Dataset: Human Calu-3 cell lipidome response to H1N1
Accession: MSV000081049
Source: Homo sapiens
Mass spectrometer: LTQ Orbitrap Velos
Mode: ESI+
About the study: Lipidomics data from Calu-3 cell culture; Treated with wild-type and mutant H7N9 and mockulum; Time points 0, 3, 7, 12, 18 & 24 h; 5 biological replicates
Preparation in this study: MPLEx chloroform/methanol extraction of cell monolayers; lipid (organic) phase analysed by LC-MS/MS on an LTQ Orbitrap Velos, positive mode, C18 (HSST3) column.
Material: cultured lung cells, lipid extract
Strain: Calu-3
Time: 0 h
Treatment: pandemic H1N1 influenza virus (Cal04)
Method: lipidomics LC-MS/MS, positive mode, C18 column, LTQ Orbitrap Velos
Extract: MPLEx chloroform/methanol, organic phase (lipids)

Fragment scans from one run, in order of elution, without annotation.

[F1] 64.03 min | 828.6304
```text
183.9867=0.41
185.0785=0.08
687.7595=1.00
741.3235=0.03
810.7883=0.04
```

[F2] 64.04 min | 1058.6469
```text
390.0347=0.23
426.0144=0.28
427.9148=0.24
622.3693=0.22
806.5985=0.21
814.6945=0.22
916.7083=0.20
1013.7690=0.19
1040.3438=0.29
1041.3926=1.00
```

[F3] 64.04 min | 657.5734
```text
95.0844=0.11
159.1146=0.10
187.1454=0.10
201.1608=0.24
215.1764=0.21
295.2381=0.22
313.2484=1.00
331.2586=0.12
387.2844=0.25
657.5718=0.55
```

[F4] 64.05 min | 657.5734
```text
201.1609=0.04
215.1782=0.07
295.2755=0.16
313.2545=0.51
331.2960=0.04
369.3746=0.06
387.2957=0.66
389.3347=0.72
565.6774=0.05
639.6133=1.00
```

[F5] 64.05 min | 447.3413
```text
149.0212=1.00
197.8047=0.03
348.3565=0.03
349.3609=0.24
```

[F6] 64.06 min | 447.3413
```text
99.1352=0.18
141.1445=1.00
289.1130=0.94
307.3100=0.39
350.3643=0.51
373.4553=0.19
387.2083=0.19
411.3709=0.23
429.4121=0.57
431.3707=0.53
```

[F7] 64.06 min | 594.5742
```text
95.0845=0.05
104.1058=0.04
109.0998=0.04
282.2756=0.05
310.3063=1.00
316.8990=0.08
327.3330=0.05
328.3163=0.30
399.9915=0.06
400.9918=0.14
```

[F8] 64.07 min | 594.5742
```text
123.1651=0.26
240.0899=0.48
253.2878=0.30
309.3225=1.00
327.1427=0.34
328.3580=0.33
384.1132=0.41
400.0066=0.50
576.3793=0.97
577.7716=0.61
```

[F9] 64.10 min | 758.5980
```text
184.0302=0.09
339.3010=0.11
364.2650=0.74
367.3477=0.29
392.2892=1.00
392.9789=0.05
395.3798=0.29
420.3380=0.61
617.7233=0.05
740.6465=0.36
```

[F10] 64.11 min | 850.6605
```text
184.0495=0.65
565.7618=0.03
667.5834=0.08
709.6616=0.42
727.6598=0.14
762.8965=0.03
790.4355=0.14
791.6556=0.78
807.6586=1.00
808.5516=0.08
```

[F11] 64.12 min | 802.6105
```text
184.0224=1.00
185.0788=0.36
186.0511=0.06
532.4423=0.10
619.7720=0.03
660.1056=0.04
661.7993=0.58
759.6565=0.11
784.6021=0.14
```

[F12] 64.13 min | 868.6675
```text
183.9511=1.00
306.0500=0.05
464.3953=0.19
490.3218=0.08
544.4509=0.07
661.7136=0.06
770.7174=0.16
781.6428=0.10
809.7096=0.20
825.4888=0.12
```

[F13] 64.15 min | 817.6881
```text
183.9816=1.00
184.9731=0.17
186.0892=0.06
632.5757=0.04
758.6322=0.06
799.7314=0.15
```

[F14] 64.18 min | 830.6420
```text
184.0128=0.26
645.7419=0.04
687.8145=0.09
688.7175=0.10
689.7137=1.00
690.6471=0.04
787.6270=0.16
812.8220=0.05
```

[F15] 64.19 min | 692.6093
```text
184.0117=1.00
337.2190=0.10
339.2578=0.46
365.3061=0.04
393.2773=0.41
395.3750=0.08
566.4774=0.05
657.6210=0.83
674.6720=0.25
675.6234=0.82
```

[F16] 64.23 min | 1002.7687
```text
547.0479=0.04
660.6754=0.30
678.7032=0.04
942.7548=0.09
973.7098=0.05
975.2434=0.06
984.1677=0.26
984.9075=1.00
985.7982=0.11
1002.7639=0.31
```

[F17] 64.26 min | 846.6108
```text
184.0146=0.07
506.2831=0.08
528.2877=0.06
530.9213=0.07
592.4768=0.09
704.7362=0.11
787.6617=1.00
803.8665=0.07
816.5300=0.08
828.6970=0.10
```

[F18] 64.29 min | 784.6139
```text
146.9801=0.04
184.0707=1.00
294.3119=0.05
337.2694=0.04
339.2846=0.09
392.2881=0.07
393.3314=0.39
395.3468=0.13
421.3612=0.03
725.5401=0.04
```

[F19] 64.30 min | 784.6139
```text
184.0982=0.09
392.2665=0.07
448.4562=0.06
487.4237=0.06
514.4106=0.06
601.9286=0.06
725.6678=1.00
741.7844=0.14
762.1481=0.10
766.7574=0.20
```

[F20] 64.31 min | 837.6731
```text
146.9798=0.19
184.0708=0.61
654.6053=0.13
655.6108=1.00
778.5952=0.03
779.6022=0.42
```

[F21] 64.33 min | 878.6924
```text
184.0068=0.52
564.4349=0.06
695.6361=0.26
737.7549=0.46
819.5687=1.00
820.5219=0.05
835.7346=0.07
849.2632=0.06
860.8357=0.11
878.6865=0.96
```

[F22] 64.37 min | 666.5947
```text
311.2900=1.00
341.3008=0.12
```

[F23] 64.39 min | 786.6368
```text
184.1025=1.00
461.2089=0.12
489.3574=0.15
490.3554=0.16
503.2704=0.12
505.3568=0.15
662.6483=0.09
727.5857=0.18
750.7167=0.09
768.7450=0.38
```

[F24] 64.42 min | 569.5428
```text
187.0239=1.00
300.2948=0.66
457.3316=0.68
483.0752=0.36
492.4352=0.78
509.4234=0.40
512.2137=0.79
513.1754=0.59
552.5830=0.44
566.4237=0.37
```

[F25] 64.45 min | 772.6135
```text
184.0448=1.00
535.4690=0.09
547.6161=0.11
678.4515=0.05
712.6853=0.16
713.7159=0.33
726.6133=0.12
729.6477=0.13
737.8767=0.08
754.6273=0.06
```

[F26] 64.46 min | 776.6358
```text
184.0500=1.00
185.0473=0.24
186.0034=0.08
392.3675=0.04
591.6265=0.24
635.6738=0.06
```

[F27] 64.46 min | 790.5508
```text
183.9400=0.21
314.2365=0.23
322.2382=0.13
368.2861=0.27
607.6925=0.28
618.4811=0.12
666.8262=0.73
731.7023=1.00
775.5730=0.28
780.9312=0.48
```

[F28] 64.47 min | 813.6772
```text
184.1482=1.00
208.0150=0.29
606.5446=0.51
715.7585=0.30
726.5505=0.52
753.8514=0.23
754.6384=0.36
795.8441=0.39
796.8267=0.30
804.4054=0.42
```

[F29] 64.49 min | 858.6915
```text
183.9822=0.66
542.5272=0.12
575.3629=0.20
734.7368=0.17
776.4827=0.13
815.8643=0.43
838.8835=0.13
840.0243=0.39
849.7385=0.22
858.6930=1.00
```

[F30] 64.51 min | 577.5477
```text
95.0844=0.38
97.1000=1.00
109.0998=0.29
111.1154=0.52
121.0996=0.11
123.1151=0.14
125.1308=0.14
135.1149=0.11
137.1306=0.07
149.1304=0.06
```

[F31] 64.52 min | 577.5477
```text
135.0262=0.46
163.1894=0.71
165.1194=0.93
177.0522=0.45
195.1255=0.63
205.2545=0.40
239.1593=1.00
265.3164=0.90
303.3307=0.39
307.3338=0.38
```

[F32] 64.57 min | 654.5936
```text
339.2929=0.12
341.3358=0.25
353.3483=0.20
355.4213=0.12
596.5110=0.06
618.6749=0.07
619.7139=0.48
635.9255=0.07
636.6866=1.00
637.5964=0.62
```

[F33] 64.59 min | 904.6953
```text
184.0009=1.00
184.9022=0.26
592.3019=0.14
619.7778=0.20
721.6083=0.19
763.7213=0.58
817.5558=0.14
844.5546=0.24
845.6569=0.63
886.8289=0.28
```

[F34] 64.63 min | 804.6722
```text
184.0457=1.00
185.0725=0.30
186.0313=0.14
619.6586=0.04
662.7285=0.04
663.6875=0.32
680.7357=0.15
745.5709=0.04
```

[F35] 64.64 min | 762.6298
```text
183.9708=1.00
184.9009=0.05
191.1948=0.06
519.1298=0.07
617.5951=0.16
638.4467=0.05
639.8429=0.25
701.5294=0.06
716.3810=0.05
756.8068=0.05
```

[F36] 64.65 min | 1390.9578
```text
324.3434=0.41
523.5929=0.34
702.7005=0.36
716.4327=0.48
779.6794=0.34
1025.7925=0.74
1236.4091=0.61
1372.4730=1.00
1373.6287=0.97
1374.3639=0.49
```

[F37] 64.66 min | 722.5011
```text
183.9839=1.00
184.9993=0.28
186.0781=0.06
364.2842=0.06
537.6631=0.03
662.5950=0.03
663.4756=0.03
679.5483=0.04
704.5121=0.09
705.5328=0.44
```

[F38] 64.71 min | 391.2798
```text
131.1507=0.07
149.0527=0.07
161.0395=0.12
195.0410=0.08
205.1700=0.10
243.1369=0.06
265.2639=0.08
294.2887=1.00
333.3958=0.11
373.3833=0.10
```

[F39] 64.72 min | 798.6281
```text
184.0738=0.31
184.9935=0.06
615.7155=0.07
737.6671=0.03
738.7365=0.10
739.6177=1.00
775.7563=0.04
```

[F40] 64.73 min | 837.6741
```text
146.9797=0.14
654.6065=1.00
778.5978=0.40
837.6711=0.03
```

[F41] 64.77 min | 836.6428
```text
363.3362=0.05
631.7738=0.05
653.6993=0.08
658.9333=0.09
749.7302=0.08
777.6045=1.00
778.7679=0.22
794.7976=0.08
806.3051=0.06
818.9238=0.08
```

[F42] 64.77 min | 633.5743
```text
95.0845=0.76
97.1001=0.39
109.1000=0.56
121.0997=0.40
123.1154=0.32
135.1151=0.39
289.2490=0.35
317.2798=0.51
541.5270=1.00
633.5650=0.95
```

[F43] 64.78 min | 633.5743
```text
265.2393=0.13
317.2657=0.23
363.3471=0.10
365.3004=0.20
391.4185=0.20
393.3325=0.43
523.5625=0.08
541.5753=0.41
559.6419=0.09
615.6011=1.00
```

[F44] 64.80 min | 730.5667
```text
95.0844=0.06
97.1000=0.05
121.0996=0.05
135.1150=0.05
184.0707=0.28
294.3117=0.10
339.2847=1.00
364.2565=0.05
367.3157=0.27
392.2871=0.14
```

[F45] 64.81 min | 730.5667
```text
339.3043=0.25
364.2647=0.29
367.3345=0.09
392.3268=1.00
589.6349=0.09
712.6633=0.21
730.5658=0.04
```

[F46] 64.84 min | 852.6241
```text
184.0011=0.36
711.7245=1.00
792.7310=0.08
793.6530=0.19
809.6913=0.03
852.6185=0.04
```

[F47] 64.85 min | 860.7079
```text
506.0499=0.29
534.8934=0.23
596.3657=0.23
801.7363=1.00
817.8455=0.93
829.0162=0.33
831.3033=0.28
841.9752=0.23
842.7692=0.68
851.3224=0.33
```

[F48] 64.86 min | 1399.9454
```text
576.0997=0.64
696.6700=0.34
822.6740=0.44
823.5128=1.00
824.6448=0.63
825.5944=0.46
828.0035=0.35
1049.8340=0.37
1058.0385=0.73
1368.2534=0.38
```

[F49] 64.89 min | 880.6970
```text
184.0090=1.00
185.0764=0.19
186.0266=0.09
697.7146=0.24
739.7875=0.17
820.9005=0.20
821.7257=0.87
822.6055=0.11
837.6462=0.15
862.6573=0.19
```

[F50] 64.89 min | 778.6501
```text
146.9798=0.07
184.0708=1.00
185.0743=0.25
186.0750=0.11
654.6066=0.31
```

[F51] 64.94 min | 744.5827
```text
184.0004=1.00
406.3391=0.03
504.4564=0.08
603.5677=0.82
684.6415=0.11
685.6522=0.05
725.8152=0.04
726.7037=0.07
```

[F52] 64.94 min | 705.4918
```text
184.0708=0.32
185.0743=0.03
327.0737=0.29
453.2126=0.72
579.3520=1.00
705.4916=0.70
```

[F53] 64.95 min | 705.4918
```text
453.2367=0.11
579.4359=1.00
580.3890=0.05
```

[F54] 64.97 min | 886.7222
```text
184.0174=0.88
464.2519=0.14
502.4951=0.42
799.4243=0.16
826.7395=0.29
827.6453=1.00
843.6730=0.40
868.0682=0.23
868.7804=0.43
869.5742=0.17
```

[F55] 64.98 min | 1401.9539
```text
816.6826=0.50
851.7756=0.60
1007.9857=0.43
1040.1240=0.47
1107.7300=0.58
1194.4194=0.72
1310.4083=0.43
1342.0031=0.58
1342.6920=1.00
1348.0057=0.61
```

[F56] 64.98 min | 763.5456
```text
124.9985=0.05
146.9798=0.09
184.0707=1.00
185.0742=0.25
186.0751=0.11
```

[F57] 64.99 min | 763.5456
```text
521.7352=0.12
551.3486=0.11
618.5698=0.55
619.7468=0.80
640.7977=1.00
641.7512=0.37
666.5490=0.24
705.8182=0.15
720.6669=0.13
731.7911=0.11
```

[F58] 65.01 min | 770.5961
```text
184.1210=0.07
561.5903=0.05
576.5512=0.08
587.5844=0.03
710.4980=0.03
711.6132=1.00
712.8185=0.05
726.7150=0.04
753.7872=0.04
```

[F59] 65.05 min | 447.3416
```text
251.2852=0.10
289.2983=0.52
307.1690=0.35
363.6723=0.10
365.2858=0.17
391.1266=0.19
401.2705=0.11
403.3097=0.11
429.3371=0.38
430.9601=1.00
```

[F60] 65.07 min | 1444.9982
```text
843.4154=0.86
851.4656=0.38
854.5258=0.57
869.5746=0.76
871.6974=0.64
879.4595=0.55
880.6543=0.97
897.3771=0.39
898.5284=1.00
1427.2294=0.55
```

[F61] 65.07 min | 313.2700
```text
95.0844=0.48
97.1000=0.15
103.0742=0.09
109.0998=0.29
111.1156=0.04
123.1153=0.14
137.1307=0.06
239.2332=0.05
257.2439=0.27
313.2696=1.00
```

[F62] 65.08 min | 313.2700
```text
95.0800=0.22
109.1138=0.26
123.0469=0.25
137.1740=0.11
151.1943=0.12
165.1522=0.09
221.2175=0.14
239.3026=0.88
257.2192=1.00
295.0950=0.08
```

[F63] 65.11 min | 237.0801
```text
116.9666=1.00
134.9768=0.10
195.0334=0.85
```

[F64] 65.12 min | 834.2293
```text
281.0790=0.26
282.0639=0.21
355.0815=1.00
356.0943=0.51
357.0187=0.88
429.2035=0.19
474.4138=0.18
502.9784=0.14
579.2876=0.17
747.5901=0.20
```

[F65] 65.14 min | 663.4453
```text
551.3636=0.16
607.4535=1.00
```

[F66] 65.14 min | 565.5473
```text
95.0844=0.44
97.1000=0.28
99.1156=0.17
109.0998=0.34
123.1152=0.19
239.2334=0.33
282.2751=0.38
297.2746=0.26
310.3062=0.34
565.5485=1.00
```

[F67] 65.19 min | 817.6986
```text
184.0129=1.00
185.0406=0.12
186.0852=0.05
561.5281=0.05
671.6675=0.05
676.6866=0.11
694.3596=0.04
757.5713=0.05
758.6539=0.06
799.9596=0.11
```

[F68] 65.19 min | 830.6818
```text
184.0669=1.00
185.0672=0.15
186.0708=0.08
489.4421=0.09
490.3287=0.09
548.5555=0.10
577.4852=0.12
801.3080=0.13
811.9150=0.08
813.1217=0.13
```

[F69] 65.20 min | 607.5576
```text
95.0844=0.57
97.1001=0.28
109.0999=0.41
111.1155=0.15
123.1153=0.26
137.1307=0.12
151.1461=0.05
249.2543=0.05
267.2647=0.16
607.5571=1.00
```

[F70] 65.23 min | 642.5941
```text
264.2862=1.00
302.2838=0.20
309.3058=0.44
315.2492=0.19
327.0741=0.24
504.5182=0.40
515.3829=0.48
568.3459=0.30
624.5948=0.51
625.7891=0.69
```

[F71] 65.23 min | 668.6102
```text
266.2809=0.14
283.2591=0.36
284.2917=0.16
311.2897=1.00
312.2939=0.40
313.2957=0.14
341.3006=0.11
367.3142=0.13
632.6151=0.13
650.6362=0.80
```

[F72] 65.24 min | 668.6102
```text
283.2776=0.14
311.2547=0.29
312.2358=0.09
313.2553=0.24
341.3767=0.25
367.3724=0.26
395.3416=0.28
633.5981=0.72
650.6661=0.79
651.6431=1.00
```

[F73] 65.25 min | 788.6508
```text
184.0034=1.00
303.0334=0.08
461.2541=0.25
462.2460=0.90
463.2633=0.47
490.3126=0.09
504.3474=0.10
651.6263=0.09
732.1357=0.10
770.9528=0.44
```

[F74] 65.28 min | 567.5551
```text
95.0843=0.35
96.0878=0.11
97.0998=0.20
99.1155=0.14
109.0998=0.26
123.1153=0.14
239.2340=0.18
240.2372=0.17
298.2751=0.13
567.5542=1.00
```

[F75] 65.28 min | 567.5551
```text
127.1223=0.26
169.1215=0.25
197.1745=0.22
253.2502=0.29
292.2695=0.46
293.2965=0.21
298.3618=0.26
309.3514=0.44
310.3209=1.00
311.2532=0.62
```

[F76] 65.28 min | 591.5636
```text
95.0844=0.30
97.1000=1.00
109.0998=0.22
111.1154=0.51
121.0996=0.08
123.1151=0.14
125.1308=0.12
135.1151=0.07
293.2796=0.07
591.5626=0.29
```

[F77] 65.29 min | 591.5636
```text
135.1012=0.12
149.1940=0.07
221.1761=0.07
225.2729=0.12
263.3321=0.10
281.2013=0.30
297.3548=0.07
317.2996=0.56
335.3524=1.00
351.3755=0.10
```

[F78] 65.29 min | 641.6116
```text
197.2008=0.66
309.3772=1.00
355.3722=0.38
373.3797=0.49
417.3172=0.46
485.2529=0.32
569.3225=0.25
583.7281=0.17
617.3927=0.52
632.2097=0.83
```

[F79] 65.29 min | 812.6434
```text
95.0844=0.15
109.0998=0.10
120.9645=0.11
121.0994=0.09
184.0707=1.00
207.9949=0.26
339.2845=0.65
376.3890=0.16
421.3620=0.10
423.3773=0.12
```

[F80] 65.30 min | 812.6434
```text
184.0642=0.27
207.9341=0.16
474.4632=1.00
605.5742=0.30
714.7488=0.19
725.6213=0.26
730.5840=0.16
752.7070=0.20
753.6725=0.75
794.6699=0.42
```

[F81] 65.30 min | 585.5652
```text
219.1695=0.21
373.1664=0.21
469.3190=0.18
473.6823=0.31
479.1960=0.63
527.5717=0.52
544.3341=0.21
549.4354=0.20
555.2228=0.16
567.9391=1.00
```

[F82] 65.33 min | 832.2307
```text
149.0429=0.33
184.0707=0.22
221.0813=0.44
225.0397=0.18
281.0474=0.37
285.0060=0.23
299.0576=0.41
355.0653=1.00
359.0236=0.23
415.0314=0.22
```

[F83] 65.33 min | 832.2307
```text
184.0444=1.00
185.0742=0.24
355.0639=0.30
491.2413=0.31
575.4162=0.13
621.3068=0.13
708.6637=0.17
774.7681=0.13
789.6396=0.17
796.9159=0.17
```

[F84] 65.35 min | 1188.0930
```text
561.3934=0.24
903.8256=0.30
926.0699=0.26
938.4457=0.28
1016.0200=0.32
1054.3011=0.36
1101.3702=0.27
1115.9700=0.26
1138.4711=0.26
1170.0181=1.00
```

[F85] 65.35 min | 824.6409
```text
264.2249=0.04
265.2652=0.04
643.7745=0.05
644.7204=0.20
662.7822=0.05
765.6049=1.00
766.4413=0.04
```

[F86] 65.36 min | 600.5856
```text
245.2350=0.60
249.1380=0.47
250.2148=0.34
263.2678=1.00
265.3150=0.56
320.2043=0.36
321.1473=0.59
503.1204=0.30
582.4165=0.31
583.6459=0.34
```

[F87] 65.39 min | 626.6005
```text
283.2828=0.24
339.3395=0.31
340.3129=0.36
370.3304=0.38
541.1644=0.22
553.2585=0.32
568.4954=0.26
584.8098=0.46
608.5503=1.00
609.5125=0.64
```

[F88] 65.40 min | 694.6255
```text
313.2937=0.08
339.2523=0.36
367.3040=0.08
393.3911=0.06
395.3142=0.53
421.4596=0.07
659.6279=1.00
676.6208=0.11
677.6271=0.83
694.6271=0.07
```

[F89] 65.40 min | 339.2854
```text
95.0844=0.13
97.1000=0.11
107.0842=0.05
109.0998=0.10
111.1154=0.05
121.0996=0.11
135.1150=0.12
149.1304=0.06
265.2488=0.06
339.2847=1.00
```

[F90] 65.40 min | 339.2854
```text
95.1279=0.11
109.1396=0.10
111.0639=0.06
121.0635=0.10
135.0332=0.30
149.1725=0.16
151.1039=0.07
247.1707=0.32
265.2719=1.00
321.3834=0.13
```

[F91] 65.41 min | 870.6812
```text
184.0046=0.41
490.4454=0.06
492.4018=0.11
545.3383=0.07
546.3131=0.09
788.6566=0.33
814.3971=0.16
843.4926=0.07
852.4553=0.14
870.6735=1.00
```

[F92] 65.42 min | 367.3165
```text
95.0844=0.16
97.1000=0.13
109.0998=0.11
111.1154=0.06
121.0995=0.10
123.1152=0.05
135.1149=0.09
149.1303=0.06
293.2796=0.08
367.3156=1.00
```

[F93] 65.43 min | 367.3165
```text
81.0489=0.08
111.1392=0.06
121.0714=0.11
135.1052=0.10
149.1242=0.08
191.1391=0.06
223.2013=0.09
275.2045=0.39
293.2118=1.00
349.3741=0.17
```

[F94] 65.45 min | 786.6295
```text
184.0324=0.15
364.3331=0.15
392.3301=1.00
395.3495=0.29
420.2943=0.09
423.4892=0.08
448.3791=0.15
474.4133=0.07
768.6813=0.34
```

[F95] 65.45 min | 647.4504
```text
347.1944=0.07
385.2811=0.11
441.3411=1.00
591.4688=0.32
```

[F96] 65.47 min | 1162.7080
```text
390.1339=0.60
552.5318=0.58
601.4894=0.53
655.5853=0.65
752.5201=0.50
781.4841=0.51
798.8973=0.85
878.5981=0.85
1005.9604=0.54
1127.6156=1.00
```

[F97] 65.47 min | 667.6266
```text
101.9719=0.06
127.9741=0.05
151.8749=0.05
256.7151=0.06
283.2588=0.06
311.2899=1.00
312.2937=0.87
374.7209=0.05
589.9938=0.07
667.6303=0.14
```

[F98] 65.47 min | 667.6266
```text
283.3231=0.07
311.2842=0.89
312.3078=1.00
555.4969=0.04
607.5115=0.07
624.5746=0.04
632.6384=0.07
649.7646=0.29
650.6333=0.12
658.9779=0.06
```

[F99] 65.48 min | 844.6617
```text
184.0452=1.00
404.3686=0.16
502.6666=0.12
521.6810=0.10
635.6378=0.09
785.4738=0.19
789.4669=0.10
815.7633=0.12
817.0273=0.51
828.5028=0.13
```

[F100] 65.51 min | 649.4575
```text
347.2109=0.04
348.1616=0.06
385.2558=0.06
386.2433=0.11
387.2149=0.08
441.3215=0.32
442.3331=1.00
443.2964=0.91
592.4662=0.15
593.4471=0.52
```

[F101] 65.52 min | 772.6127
```text
184.0429=1.00
386.2466=0.08
441.2648=0.21
504.5258=0.06
524.4734=0.14
566.4149=0.09
713.6875=0.07
714.5898=0.08
746.2659=0.10
755.5347=0.07
```

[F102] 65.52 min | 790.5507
```text
184.0568=1.00
185.0673=0.24
552.4924=0.21
605.6707=0.23
613.6227=0.30
666.5227=0.32
709.4760=0.41
731.5392=0.20
754.9061=0.23
772.6016=0.22
```

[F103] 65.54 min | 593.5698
```text
310.3051=0.44
323.3160=0.34
385.3969=0.50
386.2947=0.82
387.2964=0.58
441.2977=0.22
442.4118=0.65
443.3757=0.50
536.4521=0.30
537.4638=1.00
```

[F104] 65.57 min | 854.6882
```text
183.9987=1.00
572.0568=0.09
646.5085=0.06
647.5858=0.10
731.7417=0.05
795.7482=0.16
798.3938=0.05
828.5547=0.10
835.8976=0.09
836.9983=0.11
```

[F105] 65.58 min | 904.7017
```text
184.0381=1.00
464.4743=0.09
520.4045=0.08
592.6113=0.14
709.4673=0.08
710.4622=0.18
721.7468=0.07
844.5261=0.14
845.6465=0.16
886.8772=0.13
```

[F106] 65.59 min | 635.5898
```text
95.0846=0.07
97.1000=0.12
264.2653=0.18
265.2682=0.36
266.2716=0.23
268.2961=1.00
269.2995=0.76
286.3066=0.13
287.3100=0.11
617.6340=0.67
```

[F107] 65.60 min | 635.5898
```text
264.2752=0.15
265.3154=0.19
266.3304=0.17
267.2879=0.03
268.2982=0.04
339.2549=0.04
367.3408=0.06
605.8004=0.09
615.8150=0.05
617.6550=1.00
```

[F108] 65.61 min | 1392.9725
```text
825.7760=0.30
894.7882=0.33
1007.9058=0.28
1201.8861=0.27
1204.7712=0.35
1332.3817=0.31
1349.9424=0.34
1356.8949=0.25
1374.3312=0.90
1375.2222=1.00
```

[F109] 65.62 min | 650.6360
```text
341.3151=0.08
388.3254=0.13
443.3449=0.89
444.3459=1.00
445.4271=0.70
463.4934=0.07
593.5703=0.15
594.6338=0.18
595.5046=0.48
633.7870=0.31
```

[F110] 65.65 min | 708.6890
```text
581.5350=0.16
582.4807=0.17
603.7607=0.19
632.8773=0.33
650.7715=0.55
663.5339=1.00
690.7377=0.92
691.6533=0.88
692.6268=0.15
693.5197=0.30
```

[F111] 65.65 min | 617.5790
```text
95.0845=0.53
97.1001=1.00
109.0999=0.38
111.1155=0.57
121.0997=0.22
123.1153=0.25
125.1309=0.13
135.1151=0.17
319.2952=0.16
617.5730=0.57
```

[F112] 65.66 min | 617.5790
```text
225.2575=0.43
281.2764=1.00
301.3401=0.79
307.3276=0.37
319.2970=0.31
335.3356=0.44
361.4153=0.40
375.3223=0.52
377.3586=0.46
599.7159=0.31
```

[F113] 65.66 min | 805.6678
```text
124.9983=0.06
184.0709=1.00
185.0744=0.32
186.0751=0.21
709.3707=0.05
```

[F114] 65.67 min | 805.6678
```text
183.9936=1.00
185.0075=0.39
186.0454=0.22
187.0713=0.05
567.6167=0.04
709.4357=0.44
710.6129=0.04
762.8148=0.03
787.9109=0.06
```

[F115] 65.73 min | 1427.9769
```text
577.5882=0.32
849.5239=0.26
850.5464=0.73
851.6116=1.00
852.6281=0.59
853.6559=0.20
877.6687=0.22
878.5649=0.22
879.6249=0.35
1410.1642=0.33
```

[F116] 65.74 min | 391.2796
```text
163.1617=0.46
241.1180=0.32
289.2333=0.23
293.3449=0.56
297.3078=0.43
307.2074=0.27
363.2625=0.65
373.4518=1.00
374.3217=0.54
380.0510=0.35
```

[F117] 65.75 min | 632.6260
```text
252.2652=0.12
253.2685=0.08
264.2650=1.00
265.2684=0.74
282.2752=0.20
283.2786=0.15
615.6169=0.04
```

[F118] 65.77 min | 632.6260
```text
264.2244=0.37
265.2478=0.36
282.3030=0.05
283.3356=0.03
369.3881=0.05
603.6482=0.17
615.6555=1.00
```
